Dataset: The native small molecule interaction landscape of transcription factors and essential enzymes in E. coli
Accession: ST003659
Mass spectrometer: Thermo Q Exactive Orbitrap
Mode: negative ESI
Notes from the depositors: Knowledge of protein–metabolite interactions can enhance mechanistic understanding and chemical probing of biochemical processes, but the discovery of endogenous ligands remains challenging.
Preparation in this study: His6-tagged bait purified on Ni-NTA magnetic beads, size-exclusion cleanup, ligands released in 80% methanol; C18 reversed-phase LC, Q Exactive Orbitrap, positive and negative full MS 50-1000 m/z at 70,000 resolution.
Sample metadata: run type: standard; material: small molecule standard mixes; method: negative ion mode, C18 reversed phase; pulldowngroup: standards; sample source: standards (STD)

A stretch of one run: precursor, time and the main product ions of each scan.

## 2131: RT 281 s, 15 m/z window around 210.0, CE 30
# ProductMz Int.
180.9650 999
142.9236 525
144.0079 490
197.9910 277
116.9273 249
181.9660 221
178.9098 186
152.9695 177
204.0297 168
182.9624 162
160.9337 146
207.0108 145
158.0110 117
141.9272 94
143.9241 89
59.0123 86
162.9538 83
134.9590 80
199.8498 79
171.0187 74
159.0074 73
207.1381 72
120.9604 71
172.0022 67
188.9097 65
168.9620 53
182.9770 53
208.9597 50
148.9557 49
143.0488 46
177.9027 46
79.9558 43
170.9991 42
146.9601 41

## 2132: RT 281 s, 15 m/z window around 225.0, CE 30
# ProductMz Int.
196.9425 999
142.9235 728
219.0270 519
218.0305 460
178.9318 374
180.9646 372
194.9809 347
115.9195 333
198.9394 328
130.9821 256
152.9325 228
166.9861 228
59.0124 194
71.0487 189
180.9283 175
132.9800 172
183.1737 170
99.9247 149
177.9020 148
195.9818 147
223.0959 144
118.9646 143
163.0635 139
146.9601 139
57.0332 138
221.1541 138
116.9270 126
177.0188 124
87.0070 123
201.0067 123
170.9430 120
73.0280 115
164.9265 111
185.8739 110
143.9235 108
196.9927 106

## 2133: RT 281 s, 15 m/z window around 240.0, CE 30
# ProductMz Int.
146.9598 999
174.9546 650
87.0074 389
240.0490 382
196.9429 321
181.1586 291
103.0003 224
118.9650 214
116.9272 204
142.9237 191
197.0296 177
225.1492 169
102.0036 167
173.0235 165
210.9591 163
57.0331 141
233.1551 140
194.9265 133
239.0674 124
236.9855 110
208.0757 109
198.0377 88
59.0124 87
97.0642 82
134.0359 70
212.9544 70
79.9562 69
178.9314 68
194.9063 67
108.9358 66
239.0409 63
195.9278 59
154.9470 58
182.1634 58
198.9382 57
93.1990 55

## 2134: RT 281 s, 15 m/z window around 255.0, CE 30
# ProductMz Int.
83.0487 999
255.2320 332
253.0498 286
130.0160 285
131.0121 232
81.0331 215
255.1962 180
115.9192 95
129.0190 86
84.0522 82
210.9045 81
250.0633 69
218.0306 69
146.9599 61
254.0540 60
212.9000 53
238.8991 49
127.1118 48
116.9272 41

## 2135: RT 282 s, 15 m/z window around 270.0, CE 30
# ProductMz Int.
134.0360 999
127.1115 552
121.0280 416
269.0450 267
147.0079 128
233.1544 76
151.0028 72
117.0333 63
107.0486 63
270.0486 57
205.1593 53
135.0434 44
149.0230 44

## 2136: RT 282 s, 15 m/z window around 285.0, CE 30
# ProductMz Int.
146.9600 999
174.9550 627
135.0391 557
134.0359 517
285.0399 501
278.1469 471
130.9821 428
283.2646 357
127.1113 325
122.0314 315
128.1147 307
121.0282 295
120.9607 260
118.9648 250
148.9558 213
158.9775 208
255.0292 159
132.9799 143
133.0278 128
102.9873 109
285.2062 98
284.2672 92
267.1948 87
148.0108 87
96.9588 81
107.0488 81
136.9310 73
279.1496 73
147.0078 68
196.9422 68
283.1895 68
151.0029 65
156.8947 63
131.9829 63
164.9269 61
180.9643 58

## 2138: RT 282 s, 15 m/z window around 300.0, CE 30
# ProductMz Int.
146.9600 999
174.9550 572
118.9650 162
297.1529 123
136.9313 91
183.0110 81
164.9262 54
299.1289 47
109.0282 45
297.1138 41

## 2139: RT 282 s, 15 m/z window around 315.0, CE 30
# ProductMz Int.
311.1682 999
183.0110 691
146.9600 198
312.1713 192
61.9868 78
174.9544 72
313.1664 71
313.1108 67
96.9587 59
99.0435 54
311.2226 51
184.0159 48
118.9646 45
150.9528 44
313.2371 43
222.9911 43
315.2534 40

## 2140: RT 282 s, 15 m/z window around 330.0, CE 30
# ProductMz Int.
325.1837 999
183.0110 597
326.1868 212
218.1293 80
184.0161 66
134.0361 62
329.2714 57
277.1441 54
327.1845 42
127.1115 40

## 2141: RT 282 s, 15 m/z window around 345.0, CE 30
# ProductMz Int.
339.1996 999
183.0109 927
134.0361 456
277.1437 266
340.2029 250
121.0280 209
127.1116 183
180.9653 132
146.9600 98
57.0332 95
266.9347 85
184.0159 84
87.0071 84
310.9236 82
341.1449 71
186.9136 71
278.1454 67
59.0123 63
341.1990 61
254.8732 61
238.9387 58
345.1308 52
316.8706 51
111.0799 51
220.9280 50
148.9559 49
234.9146 46
197.0262 46
97.0650 46
184.2770 45
251.6378 44
120.9611 44
122.0312 43
237.8888 42
56.3662 42
139.0235 41

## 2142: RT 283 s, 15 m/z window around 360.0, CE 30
# ProductMz Int.
196.9420 999
264.9015 931
236.9059 799
146.9597 687
326.9014 621
280.8949 550
195.0482 426
224.9377 418
57.0331 398
183.0129 374
308.8906 368
59.0123 335
87.0075 333
73.0281 289
132.9809 278
355.2855 266
197.0636 260
197.9446 253
278.8662 252
141.0724 247
305.5232 242
174.9546 241
316.8726 237
220.9301 232
143.0717 227
136.9307 225
164.9249 223
235.4641 209
128.8426 208
101.8525 202
79.9963 202
89.5732 196
55.2001 195
76.7343 188
66.8940 188
58.1535 188

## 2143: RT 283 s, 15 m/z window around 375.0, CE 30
# ProductMz Int.
146.9599 999
174.9550 750
210.0708 705
236.9065 312
118.9646 283
311.1675 282
326.8991 274
115.9193 268
264.9013 254
170.0035 227
196.9429 225
373.1834 222
301.0967 197
87.0077 182
280.8973 149
304.9122 136
57.0332 132
272.3471 125
85.1957 120
208.7198 119
218.2335 111
99.9243 109
79.9565 107
96.5736 105
80.9638 99
83.6847 93
53.5640 87
